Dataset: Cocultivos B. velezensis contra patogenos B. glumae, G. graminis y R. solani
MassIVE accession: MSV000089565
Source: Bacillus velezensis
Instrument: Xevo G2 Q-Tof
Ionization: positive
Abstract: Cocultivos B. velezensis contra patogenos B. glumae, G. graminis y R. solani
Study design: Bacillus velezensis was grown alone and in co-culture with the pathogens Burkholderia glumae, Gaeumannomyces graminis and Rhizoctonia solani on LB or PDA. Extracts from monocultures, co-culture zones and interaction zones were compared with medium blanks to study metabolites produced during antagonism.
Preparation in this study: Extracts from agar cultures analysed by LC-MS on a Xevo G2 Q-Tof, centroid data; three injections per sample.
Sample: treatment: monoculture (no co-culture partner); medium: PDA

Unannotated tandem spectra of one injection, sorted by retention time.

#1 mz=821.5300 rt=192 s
215.0924; 1 / 259.1207; 6 / 261.1343; 1 / 303.1479; 7 / 304.1522; 1 / 305.1550; 1 / 347.1729; 10 / 348.1806; 2 /
349.1945; 1 / 391.1996; 14 / 392.2050; 1 / 393.2116; 2 / 435.2282; 11 / 436.2323; 2 / 437.2516; 1 / 479.2510; 6 /
480.2457; 1 / 480.2721; 1 / 481.2776; 1 / 498.3800; 1 / 523.2774; 3 / 524.2822; 2 / 541.3726; 1 / 585.4156; 1 /
611.3342; 1 / 629.4373; 1 / 673.4609; 1 / 821.5342; 100

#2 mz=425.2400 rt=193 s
133.0173; 5 / 144.0157; 8 / 156.1107; 5 / 177.0911; 5 / 190.0786; 7 / 197.0908; 9 / 205.0909; 15 / 213.1540; 7 /
217.1103; 7 / 231.1446; 9 / 257.0541; 9 / 259.1002; 65 / 259.1288; 13 / 259.2217; 7 / 260.0958; 5 / 260.1062; 5 /
300.1725; 28 / 313.1884; 10 / 314.1900; 22 / 324.9598; 7 / 331.8199; 11 / 338.8796; 6 / 347.8194; 9 / 365.8377; 18 /
390.0611; 5 / 392.1048; 7 / 410.2806; 5 / 425.2373; 100

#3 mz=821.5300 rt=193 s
215.0911; 2 / 259.1219; 4 / 260.1156; 1 / 261.1328; 1 / 303.1494; 8 / 304.1537; 1 / 305.1655; 1 / 347.1750; 11 /
348.1928; 1 / 349.1902; 1 / 391.2021; 13 / 392.2022; 2 / 393.2177; 1 / 435.2286; 11 / 436.2343; 1 / 437.2353; 2 /
478.3399; 1 / 479.2537; 6 / 480.2689; 1 / 497.3521; 1 / 523.2831; 5 / 524.2874; 1 / 541.3682; 1 / 585.4042; 1 /
629.4296; 1 / 673.4736; 2 / 818.3599; 1 / 821.5353; 100

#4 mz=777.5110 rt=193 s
215.0958; 2 / 217.1095; 1 / 259.1227; 6 / 259.2447; 1 / 260.1237; 1 / 261.1404; 1 / 303.1470; 13 / 304.1488; 1 /
305.1563; 1 / 305.1757; 1 / 347.1760; 12 / 348.1795; 2 / 349.1866; 1 / 391.2013; 15 / 392.1888; 1 / 393.2141; 2 /
435.2295; 16 / 436.2267; 2 / 437.2472; 2 / 479.2565; 5 / 481.2664; 1 / 497.3415; 2 / 541.3735; 1 / 567.3040; 3 /
585.3990; 2 / 586.3981; 1 / 627.4161; 1 / 777.5101; 100

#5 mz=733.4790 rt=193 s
215.0926; 4 / 217.1117; 1 / 259.1222; 10 / 260.1236; 1 / 261.1320; 1 / 303.1491; 17 / 304.1497; 4 / 305.1653; 2 /
347.1753; 25 / 348.1755; 2 / 349.1888; 2 / 391.2019; 23 / 392.2024; 4 / 393.2135; 2 / 435.2309; 15 / 435.3917; 1 /
436.2349; 2 / 437.2531; 1 / 453.3213; 1 / 497.3511; 1 / 523.2869; 1 / 524.2875; 1 / 525.2817; 1 / 541.3993; 1 /
542.3839; 1 / 544.8670; 1 / 629.4094; 1 / 733.4834; 100

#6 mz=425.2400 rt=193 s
105.0381; 9 / 121.0252; 5 / 121.0680; 7 / 132.0651; 5 / 137.0513; 6 / 163.0811; 10 / 174.1407; 5 / 199.1141; 5 /
205.0871; 13 / 219.1231; 5 / 231.1395; 5 / 233.0997; 5 / 259.1038; 61 / 259.1390; 14 / 260.1013; 13 / 260.1292; 11 /
267.2070; 7 / 271.1781; 6 / 280.2839; 12 / 297.1813; 9 / 300.1826; 13 / 314.1861; 18 / 324.0596; 7 / 347.8235; 21 /
363.2407; 9 / 380.4225; 6 / 408.2136; 8 / 425.2413; 100

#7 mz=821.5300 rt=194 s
215.0934; 1 / 259.1196; 4 / 261.1355; 1 / 303.1490; 7 / 304.1532; 2 / 347.1731; 11 / 348.1751; 1 / 349.1927; 1 /
391.2011; 10 / 391.2475; 1 / 392.2022; 3 / 393.2087; 1 / 435.2269; 15 / 436.2221; 2 / 479.2575; 7 / 479.2986; 1 /
480.2605; 1 / 481.2660; 1 / 523.2757; 4 / 541.3596; 1 / 585.4110; 1 / 611.3405; 1 / 673.4616; 2 / 717.4741; 1 /
821.5351; 100

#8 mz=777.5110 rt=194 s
215.0928; 2 / 217.1203; 1 / 229.1131; 1 / 259.1201; 4 / 260.1199; 1 / 261.1377; 1 / 303.1486; 11 / 304.1547; 3 /
305.1521; 2 / 347.1732; 17 / 348.1775; 2 / 349.1934; 4 / 391.2016; 20 / 392.2015; 1 / 393.2076; 2 / 394.2378; 1 /
435.2255; 15 / 436.2300; 3 / 437.2427; 2 / 479.2515; 5 / 479.3612; 1 / 480.2513; 1 / 481.2691; 1 / 539.3616; 1 /
541.3812; 1 / 567.3113; 3 / 585.3981; 2 / 777.5093; 100

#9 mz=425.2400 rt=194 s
135.0433; 5 / 163.0695; 5 / 185.1102; 5 / 190.0968; 9 / 202.0693; 5 / 205.0840; 13 / 213.0959; 4 / 217.1248; 14 /
231.1051; 4 / 232.1093; 5 / 241.0896; 9 / 245.1525; 17 / 250.9848; 7 / 259.0941; 89 / 259.1101; 21 / 260.1024; 8 /
263.0610; 5 / 279.0187; 6 / 279.1971; 5 / 280.8307; 7 / 299.9471; 6 / 300.1736; 13 / 313.1844; 12 / 316.1977; 5 /
330.2223; 5 / 347.8225; 20 / 365.8463; 6 / 425.2355; 100

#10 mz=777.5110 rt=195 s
215.0920; 1 / 259.1239; 7 / 260.1198; 1 / 261.1333; 1 / 303.1482; 9 / 304.1511; 2 / 305.1630; 3 / 305.2008; 1 /
347.1728; 17 / 348.1746; 1 / 349.1913; 2 / 391.1999; 19 / 392.2030; 3 / 393.2145; 2 / 435.2278; 16 / 436.2293; 3 /
437.2388; 2 / 479.2558; 7 / 480.2623; 2 / 497.3471; 1 / 539.3665; 1 / 541.3729; 1 / 568.3115; 1 / 585.4084; 1 /
586.4078; 1 / 629.4356; 1 / 630.4247; 1 / 777.5082; 100

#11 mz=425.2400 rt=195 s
79.0146; 5 / 100.1162; 6 / 122.0364; 9 / 141.9752; 15 / 144.0849; 5 / 149.0602; 10 / 154.0952; 5 / 163.0766; 11 /
174.1315; 5 / 188.1152; 6 / 202.8754; 6 / 217.1224; 11 / 223.1469; 5 / 231.1417; 25 / 244.2667; 5 / 259.1005; 69 /
259.1325; 12 / 260.1018; 5 / 284.1413; 5 / 295.9802; 9 / 313.1925; 5 / 330.8217; 6 / 342.1873; 5 / 347.8244; 20 /
349.8245; 11 / 394.1177; 7 / 407.2250; 7 / 425.2396; 100

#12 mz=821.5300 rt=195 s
217.0996; 1 / 259.1191; 6 / 261.1418; 2 / 303.1489; 9 / 305.1652; 2 / 347.1726; 13 / 348.1480; 1 / 348.1801; 1 /
349.1702; 1 / 349.1934; 2 / 391.2059; 14 / 392.2118; 2 / 393.2061; 1 / 435.2282; 11 / 436.2208; 1 / 437.2400; 2 /
479.2514; 8 / 480.2558; 3 / 481.2652; 1 / 523.2828; 4 / 524.2991; 2 / 525.2820; 1 / 542.3734; 1 / 585.3910; 1 /
611.3447; 1 / 629.4308; 2 / 743.6802; 1 / 821.5356; 100

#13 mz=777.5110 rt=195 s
215.0964; 1 / 217.1102; 1 / 259.1221; 5 / 261.1325; 1 / 303.1471; 13 / 304.1477; 1 / 305.1640; 2 / 347.1746; 13 /
348.1781; 2 / 349.1863; 2 / 391.2005; 17 / 392.2014; 2 / 393.2064; 1 / 435.2275; 11 / 436.2289; 1 / 436.2623; 1 /
437.2447; 1 / 479.2548; 6 / 480.2578; 1 / 497.3492; 1 / 567.3025; 1 / 568.3114; 1 / 585.4116; 2 / 586.4055; 1 /
777.5085; 100

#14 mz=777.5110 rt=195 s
215.0960; 2 / 259.1208; 6 / 260.1233; 1 / 261.1320; 2 / 303.1470; 12 / 304.1469; 1 / 305.1599; 3 / 347.1744; 15 /
348.1747; 1 / 349.1866; 2 / 391.2003; 17 / 392.2043; 2 / 393.2137; 2 / 394.2230; 1 / 435.2252; 14 / 436.2325; 2 /
437.2374; 1 / 479.2522; 8 / 480.2498; 1 / 481.2751; 1 / 541.3741; 1 / 542.3842; 1 / 567.3034; 1 / 585.4051; 1 /
629.4340; 1 / 777.5056; 100

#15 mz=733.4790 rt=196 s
215.0938; 3 / 217.1134; 1 / 259.1212; 8 / 260.1317; 1 / 261.1423; 3 / 303.1451; 15 / 304.1598; 1 / 305.1626; 1 /
347.1759; 21 / 348.1779; 1 / 349.1898; 5 / 391.2031; 18 / 392.2014; 3 / 393.2153; 3 / 394.2258; 1 / 409.3032; 1 /
435.2290; 6 / 436.2296; 1 / 437.2443; 1 / 453.3448; 1 / 463.0414; 1 / 497.3475; 1 / 523.2751; 4 / 524.2776; 1 /
541.3783; 1 / 557.3444; 1 / 585.4007; 1 / 733.4828; 100

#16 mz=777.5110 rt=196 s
215.0965; 2 / 217.1071; 1 / 259.1198; 7 / 261.1385; 1 / 303.1481; 11 / 304.1539; 2 / 347.1742; 17 / 347.2952; 1 /
348.1819; 1 / 349.1892; 3 / 391.2000; 14 / 392.2015; 3 / 393.2122; 2 / 435.2283; 14 / 436.2321; 1 / 437.2459; 1 /
438.2523; 1 / 452.2942; 1 / 479.2565; 6 / 481.2578; 1 / 497.3465; 1 / 523.2828; 1 / 541.3726; 2 / 542.3896; 1 /
567.3148; 1 / 585.4139; 1 / 673.4694; 1 / 777.5082; 100

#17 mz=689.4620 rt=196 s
173.0761; 1 / 215.0928; 12 / 217.1031; 2 / 259.1220; 22 / 260.1203; 2 / 261.1357; 3 / 303.1494; 23 / 304.1547; 2 /
305.1580; 4 / 347.1749; 24 / 348.1791; 3 / 349.0110; 1 / 349.1906; 4 / 389.2462; 1 / 391.2021; 23 / 392.2047; 2 /
393.2183; 4 / 453.3330; 1 / 453.3956; 1 / 455.3387; 1 / 479.2605; 8 / 480.2598; 1 / 513.1705; 1 / 539.3531; 1 /
541.3856; 1 / 547.7034; 1 / 585.4054; 1 / 689.4559; 100

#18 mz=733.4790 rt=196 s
215.0982; 3 / 217.1111; 1 / 259.1218; 10 / 261.1385; 1 / 303.1486; 17 / 304.1520; 1 / 305.1662; 4 / 347.1742; 26 /
348.1779; 3 / 349.1830; 3 / 350.1891; 1 / 365.2746; 1 / 391.1988; 25 / 392.2008; 5 / 393.2110; 6 / 435.2278; 16 /
436.2334; 1 / 437.2390; 3 / 497.3445; 2 / 523.2786; 2 / 524.3018; 1 / 541.3683; 2 / 541.3949; 1 / 559.0504; 1 /
586.4101; 1 / 629.4207; 1 / 729.3478; 1 / 733.4816; 100

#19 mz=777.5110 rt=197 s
215.0978; 1 / 259.1194; 9 / 260.1245; 1 / 303.1469; 10 / 304.1474; 2 / 305.1638; 2 / 347.1736; 16 / 348.1793; 1 /
349.1557; 1 / 349.1963; 1 / 391.2007; 12 / 391.8647; 1 / 392.2089; 2 / 393.2123; 3 / 394.2221; 1 / 422.1360; 1 /
435.2260; 11 / 436.2191; 1 / 437.2398; 1 / 467.2008; 1 / 479.2541; 9 / 480.2636; 2 / 481.2632; 2 / 497.3532; 1 /
523.2833; 1 / 567.2992; 2 / 629.4206; 1 / 777.5092; 100

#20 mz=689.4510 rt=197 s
171.0660; 2 / 173.0861; 1 / 182.1586; 3 / 215.0937; 8 / 217.1059; 1 / 259.1196; 16 / 260.1258; 2 / 261.1235; 1 /
261.1394; 2 / 261.1511; 1 / 301.2884; 2 / 303.1470; 36 / 304.1537; 3 / 305.1615; 1 / 347.1745; 32 / 348.1773; 5 /
349.1943; 8 / 391.2007; 25 / 393.2076; 2 / 454.3318; 2 / 479.2342; 4 / 479.2577; 11 / 480.2619; 4 / 480.2829; 3 /
539.3569; 1 / 541.3777; 4 / 594.7295; 1 / 689.4553; 100

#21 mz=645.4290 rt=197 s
215.0959; 18 / 217.1185; 7 / 259.1203; 23 / 260.1233; 3 / 261.1376; 8 / 303.1484; 58 / 304.1480; 7 / 305.1609; 13 /
347.1739; 30 / 348.1799; 4 / 349.1917; 4 / 376.8090; 2 / 382.8547; 2 / 409.3138; 2 / 435.2235; 8 / 436.2227; 2 /
497.3416; 3 / 541.3849; 2 / 645.4260; 100

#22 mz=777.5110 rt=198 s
215.0954; 1 / 217.1088; 1 / 259.1176; 4 / 261.1379; 2 / 303.1433; 11 / 304.1405; 1 / 305.1547; 4 / 347.1705; 14 /
348.1741; 2 / 349.1726; 2 / 349.2003; 2 / 391.1985; 14 / 392.2048; 3 / 435.2267; 10 / 436.2317; 2 / 437.2308; 2 /
451.3075; 1 / 479.2535; 7 / 480.2865; 1 / 481.2676; 1 / 482.2769; 1 / 523.2758; 4 / 525.2927; 1 / 567.3071; 4 /
585.4116; 1 / 717.4795; 1 / 718.4913; 1 / 777.5052; 100

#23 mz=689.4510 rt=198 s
215.0955; 6 / 217.1100; 2 / 259.1230; 15 / 260.1205; 1 / 261.1358; 4 / 303.1461; 27 / 303.2230; 1 / 304.1522; 4 /
305.1611; 3 / 347.1729; 32 / 347.3284; 1 / 348.1680; 1 / 349.1876; 5 / 391.1989; 22 / 392.1989; 4 / 393.2137; 3 /
451.3174; 1 / 453.3212; 1 / 479.2557; 7 / 480.2496; 2 / 495.3289; 1 / 497.3438; 1 / 541.3755; 1 / 542.3996; 1 /
585.4293; 1 / 689.4550; 100

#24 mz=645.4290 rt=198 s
173.0848; 1 / 215.0938; 6 / 216.0907; 3 / 217.1094; 3 / 259.1200; 28 / 260.1185; 4 / 261.1320; 12 / 303.1461; 45 /
304.1472; 8 / 305.1595; 4 / 312.7824; 2 / 347.1736; 33 / 348.1785; 4 / 349.1921; 2 / 351.1903; 1 / 357.3124; 1 /
409.3013; 2 / 435.2277; 16 / 436.2464; 2 / 453.3207; 1 / 497.3517; 2 / 498.3619; 3 / 541.3802; 2 / 633.6587; 1 /
633.8452; 1 / 645.4294; 100

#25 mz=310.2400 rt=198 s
167.0604; 7 / 192.8723; 3 / 209.8778; 100 / 210.8795; 21 / 211.8796; 4 / 227.8887; 29 / 250.9038; 5

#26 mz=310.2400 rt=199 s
167.0659; 6 / 185.0786; 2 / 192.8757; 4 / 209.8781; 100 / 210.8734; 9 / 210.8856; 21 / 211.8753; 9 / 227.8880; 26 /
228.8873; 3 / 229.8854; 4 / 245.8972; 2 / 250.9067; 7 / 268.9250; 5

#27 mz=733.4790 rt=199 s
215.0780; 1 / 215.0935; 1 / 217.1050; 1 / 259.1212; 13 / 261.1390; 1 / 262.1351; 1 / 303.1495; 15 / 304.1494; 1 /
305.1588; 3 / 347.1742; 18 / 348.1808; 2 / 349.1935; 2 / 391.1996; 13 / 392.2062; 2 / 393.2128; 4 / 394.2270; 1 /
435.2267; 9 / 436.2295; 2 / 437.2372; 3 / 479.2563; 6 / 480.2472; 1 / 497.3570; 2 / 498.3615; 1 / 523.2838; 5 /
524.2867; 2 / 541.3730; 2 / 567.0574; 1 / 733.4826; 100

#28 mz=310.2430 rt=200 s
167.0637; 5 / 209.8772; 100 / 210.8849; 20 / 211.8815; 9 / 227.8883; 21 / 228.8897; 3 / 245.8984; 3 / 250.9031; 7 /
268.9084; 3

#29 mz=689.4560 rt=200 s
215.0958; 7 / 217.1084; 2 / 259.1206; 15 / 261.1348; 5 / 262.1358; 1 / 276.0948; 1 / 303.1475; 28 / 304.1562; 1 /
305.1615; 8 / 347.1746; 34 / 347.3177; 1 / 348.1779; 2 / 349.1911; 5 / 391.2026; 25 / 392.2055; 4 / 393.2166; 2 /
435.2247; 3 / 479.2545; 6 / 481.2525; 1 / 497.3539; 2 / 541.3837; 1 / 585.4047; 1 / 586.3676; 1 / 689.4551; 100

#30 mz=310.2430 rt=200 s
192.8774; 3 / 205.8986; 4 / 209.8786; 100 / 210.8840; 18 / 211.8781; 7 / 227.8925; 33 / 228.8920; 8 / 245.8924; 3 /
250.9083; 3

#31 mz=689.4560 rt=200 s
171.0639; 1 / 215.0958; 5 / 217.1098; 1 / 259.1215; 18 / 260.1276; 3 / 261.1361; 4 / 303.1485; 22 / 304.1479; 3 /
305.1651; 3 / 334.7027; 1 / 347.1739; 31 / 348.1725; 5 / 349.1841; 3 / 391.1991; 19 / 392.2080; 4 / 392.4369; 1 /
393.2200; 4 / 435.2257; 6 / 437.2468; 2 / 451.3200; 1 / 479.2524; 5 / 479.2874; 2 / 480.2328; 1 / 498.3378; 3 /
499.3577; 1 / 542.3871; 3 / 585.4222; 1 / 689.4567; 100

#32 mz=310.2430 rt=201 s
167.0655; 3 / 209.8784; 100 / 210.8807; 20 / 224.0648; 2 / 227.8880; 21 / 245.9053; 3 / 250.9082; 6

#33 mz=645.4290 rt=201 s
153.0608; 1 / 171.0608; 1 / 173.0838; 1 / 215.0941; 16 / 216.0960; 1 / 217.1086; 4 / 254.1959; 2 / 259.1207; 37 /
260.1276; 5 / 261.1357; 8 / 303.1461; 43 / 304.1423; 2 / 304.1599; 3 / 305.1652; 11 / 306.1644; 1 / 347.1731; 36 /
347.2601; 1 / 348.1735; 5 / 349.1944; 3 / 363.2674; 1 / 391.2121; 1 / 407.2805; 1 / 409.2967; 1 / 435.2318; 9 /
453.3259; 5 / 497.3487; 1 / 541.3939; 2 / 645.4271; 100

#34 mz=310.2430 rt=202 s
192.8669; 3 / 209.8790; 100 / 210.8807; 21 / 211.8790; 15 / 227.8893; 19 / 229.8849; 2 / 245.8977; 4 / 250.9005; 8

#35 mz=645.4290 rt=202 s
173.0821; 1 / 215.0934; 12 / 216.0993; 1 / 259.1204; 28 / 260.1263; 1 / 261.1329; 6 / 303.1498; 39 / 304.1454; 3 /
304.1653; 1 / 305.1567; 1 / 305.1705; 2 / 347.1730; 39 / 348.0533; 1 / 348.1802; 3 / 349.1882; 5 / 365.2617; 1 /
391.1971; 4 / 391.2220; 1 / 392.2116; 1 / 435.2291; 6 / 435.4152; 1 / 437.2323; 2 / 453.3363; 1 / 454.3211; 1 /
479.9900; 1 / 497.3464; 1 / 541.3790; 4 / 645.4282; 100

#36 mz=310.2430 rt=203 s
192.8707; 3 / 209.8789; 100 / 210.8810; 17 / 211.8753; 9 / 227.8883; 38 / 228.8907; 5 / 245.9074; 3 / 250.8971; 4 /
251.8976; 2 / 268.9138; 2

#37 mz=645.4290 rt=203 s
66.9053; 3 / 173.0889; 1 / 199.2389; 1 / 215.0951; 8 / 217.1177; 2 / 259.1204; 22 / 260.1196; 1 / 261.1390; 6 /
262.1336; 1 / 303.1467; 33 / 305.1611; 7 / 340.1879; 1 / 347.1732; 31 / 348.1725; 2 / 349.1891; 7 / 365.2809; 1 /
387.2403; 1 / 391.2037; 10 / 392.1963; 1 / 393.2120; 3 / 409.3052; 2 / 435.2253; 32 / 436.2282; 3 / 437.2108; 3 /
437.2450; 3 / 452.3165; 1 / 497.3583; 3 / 645.4294; 100

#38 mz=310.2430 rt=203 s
192.8764; 3 / 209.8791; 100 / 210.8841; 14 / 211.8797; 8 / 227.8909; 23 / 228.8887; 3 / 229.8914; 6 / 250.9039; 4

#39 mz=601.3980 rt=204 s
171.0656; 7 / 173.0816; 5 / 197.8808; 2 / 215.0960; 19 / 216.1004; 2 / 217.1129; 5 / 259.1232; 69 / 260.1249; 6 /
261.1339; 11 / 263.1618; 2 / 303.1504; 57 / 304.1551; 5 / 305.1610; 9 / 306.9568; 2 / 321.2485; 3 / 330.1800; 4 /
347.1831; 5 / 365.2736; 2 / 367.2296; 4 / 367.8491; 3 / 391.2005; 22 / 392.2083; 2 / 409.2976; 3 / 421.2302; 2 /
496.8222; 2 / 497.3445; 2 / 570.4534; 3 / 601.4021; 100

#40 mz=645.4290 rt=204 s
127.0401; 2 / 136.0735; 1 / 215.0936; 6 / 217.1097; 2 / 218.1234; 2 / 230.1130; 2 / 250.9960; 1 / 259.1191; 12 /
261.1345; 4 / 303.1462; 17 / 303.2145; 3 / 305.1592; 11 / 347.1760; 19 / 348.1719; 4 / 349.1966; 2 / 391.1953; 20 /
391.2320; 3 / 392.2008; 5 / 393.2171; 6 / 427.4045; 1 / 435.2278; 57 / 436.2307; 13 / 437.2426; 5 / 497.3103; 2 /
594.7645; 1 / 645.4296; 100

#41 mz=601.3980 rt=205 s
171.0698; 5 / 173.0801; 2 / 215.0963; 19 / 216.1060; 3 / 217.1082; 5 / 249.2523; 3 / 259.1209; 77 / 259.1905; 4 /
261.1352; 10 / 261.1572; 2 / 274.2007; 2 / 288.1554; 5 / 303.1466; 58 / 304.1505; 31 / 306.1789; 2 / 338.8692; 2 /
347.1754; 26 / 348.1893; 4 / 349.1901; 9 / 365.2615; 4 / 391.1977; 24 / 392.1967; 2 / 392.2148; 4 / 410.2373; 5 /
411.3135; 2 / 484.9259; 3 / 485.4578; 2 / 601.4039; 100

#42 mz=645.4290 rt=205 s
121.0391; 5 / 202.0819; 1 / 215.0968; 5 / 217.1006; 3 / 217.1182; 2 / 259.1185; 11 / 284.1685; 1 / 303.1484; 16 /
304.1526; 3 / 347.1642; 3 / 347.1828; 5 / 349.1875; 3 / 391.1993; 51 / 392.2076; 9 / 392.3571; 3 / 393.2130; 6 /
407.1364; 2 / 409.2850; 2 / 435.0918; 2 / 435.2271; 48 / 436.2288; 17 / 437.2372; 2 / 451.3025; 2 / 457.1434; 1 /
497.3499; 2 / 549.6918; 4 / 594.7543; 2 / 645.4351; 100

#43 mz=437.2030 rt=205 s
113.9518; 1 / 136.0647; 1 / 142.0053; 1 / 161.9695; 1 / 168.0816; 1 / 226.2587; 1 / 239.0659; 1 / 240.1802; 1 /
242.0519; 4 / 245.1643; 1 / 248.0272; 1 / 272.7010; 2 / 286.1209; 1 / 292.0243; 1 / 319.3203; 1 / 346.9817; 1 /
356.9364; 3 / 361.2009; 2 / 366.3031; 1 / 377.1863; 1 / 384.4047; 1 / 386.2664; 1 / 394.8853; 2 / 401.1083; 2 /
437.1985; 100

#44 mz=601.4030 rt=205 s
168.0269; 2 / 173.0860; 3 / 174.1309; 4 / 200.1294; 4 / 215.0922; 14 / 259.1223; 23 / 260.1282; 6 / 261.1367; 4 /
303.1465; 71 / 304.1526; 6 / 304.1736; 3 / 305.1555; 17 / 321.2118; 3 / 347.1777; 36 / 348.1824; 7 / 349.1796; 14 /
352.1459; 3 / 376.0995; 15 / 377.1118; 5 / 378.0893; 2 / 378.6823; 5 / 391.2022; 44 / 392.2004; 5 / 393.2114; 4 /
399.3739; 3 / 497.3721; 3 / 499.2819; 4 / 601.4022; 100

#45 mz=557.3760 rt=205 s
127.0389; 3 / 171.0662; 9 / 173.0752; 5 / 185.1168; 7 / 215.0918; 39 / 216.1007; 4 / 216.1113; 3 / 217.1205; 7 /
239.1846; 3 / 259.1242; 100 / 259.2668; 6 / 260.1286; 20 / 261.1370; 39 / 274.9696; 3 / 303.1624; 3 / 312.2991; 6 /
347.1725; 41 / 348.1671; 4 / 348.1837; 5 / 349.1840; 8 / 360.8382; 4 / 365.2695; 8 / 440.3480; 3 / 467.7465; 7 /
485.7872; 5 / 487.7657; 4 / 518.7385; 4 / 557.3732; 74

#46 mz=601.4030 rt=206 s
85.0307; 2 / 160.1252; 10 / 173.0853; 7 / 215.0949; 3 / 216.0996; 2 / 259.1236; 23 / 260.1290; 9 / 285.1309; 3 /
303.1485; 29 / 304.1494; 2 / 305.1608; 8 / 311.9617; 6 / 347.1699; 53 / 347.3367; 2 / 348.1739; 9 / 349.1890; 9 /
352.3668; 3 / 376.0814; 5 / 376.1066; 31 / 377.1046; 5 / 378.1020; 12 / 379.0988; 4 / 391.2007; 61 / 392.2056; 14 /
393.2111; 3 / 467.7604; 3 / 486.7531; 2 / 601.4012; 100

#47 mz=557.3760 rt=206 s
159.0242; 4 / 171.0672; 23 / 173.0809; 4 / 175.0895; 7 / 193.0485; 5 / 193.9008; 3 / 215.0906; 52 / 217.1073; 21 /
259.1190; 66 / 260.1234; 8 / 261.1403; 21 / 264.1742; 3 / 277.2344; 3 / 303.1449; 25 / 305.1584; 4 / 347.1790; 46 /
348.1819; 7 / 349.1768; 4 / 355.2099; 6 / 407.2910; 6 / 411.3022; 4 / 411.9935; 4 / 415.3647; 4 / 425.8046; 5 /
467.7602; 11 / 485.7715; 11 / 487.7548; 4 / 557.3810; 100

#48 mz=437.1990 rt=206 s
81.0698; 40 / 98.0763; 38 / 111.0496; 60 / 113.9784; 70 / 116.0606; 90 / 152.0444; 45 / 158.1036; 60 / 159.1247; 65 /
163.0865; 57 / 163.1164; 58 / 169.0685; 40 / 171.1199; 100 / 174.1309; 38 / 205.0538; 42 / 225.0896; 42 / 247.0514; 40 /
259.1147; 38 / 266.0991; 50 / 289.2415; 57 / 303.1252; 78 / 303.1403; 58 / 309.3139; 48 / 337.2514; 38 / 358.8406; 60 /
367.3132; 42 / 376.1006; 50 / 379.8435; 53 / 398.8213; 63

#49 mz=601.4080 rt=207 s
149.1304; 3 / 204.1036; 2 / 217.1079; 3 / 240.2272; 3 / 250.9866; 5 / 259.0434; 2 / 259.1244; 11 / 284.1643; 3 /
303.1473; 12 / 347.1764; 34 / 347.2226; 3 / 347.3282; 2 / 349.1845; 21 / 368.1404; 2 / 371.2609; 2 / 376.1048; 100 /
377.1087; 32 / 378.0976; 14 / 391.1980; 91 / 392.2095; 24 / 393.2169; 9 / 394.2152; 3 / 405.1279; 3 / 453.3269; 2 /
492.3494; 2 / 517.0348; 4 / 585.3671; 2 / 601.4014; 65

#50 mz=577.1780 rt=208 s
108.0605; 8 / 126.0640; 8 / 141.9815; 7 / 174.1307; 14 / 204.0538; 10 / 210.0931; 7 / 224.9636; 8 / 226.9655; 7 /
227.7383; 17 / 228.0923; 100 / 229.0957; 7 / 350.0872; 69 / 351.0893; 15 / 355.0150; 8 / 374.0874; 13 / 376.1004; 20 /
391.1198; 16 / 402.0907; 9 / 403.1003; 10 / 418.1091; 8 / 443.1149; 42 / 455.1161; 7 / 459.1247; 8 / 467.0988; 9 /
473.1220; 13 / 516.7850; 7 / 559.1583; 15 / 577.1708; 28

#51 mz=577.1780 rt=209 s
160.0216; 14 / 165.0788; 9 / 174.0601; 8 / 209.1428; 7 / 224.9571; 12 / 228.0934; 100 / 229.0996; 14 / 238.9697; 12 /
347.0287; 8 / 350.0891; 48 / 351.0923; 31 / 352.0786; 7 / 374.0880; 21 / 394.0800; 11 / 398.1313; 10 / 402.0878; 12 /
409.1364; 7 / 443.0956; 14 / 443.1223; 32 / 444.1097; 19 / 445.1027; 15 / 473.1220; 16 / 481.1310; 21 / 495.1375; 12 /
511.1483; 8 / 511.1678; 10 / 512.1289; 11 / 577.1785; 17
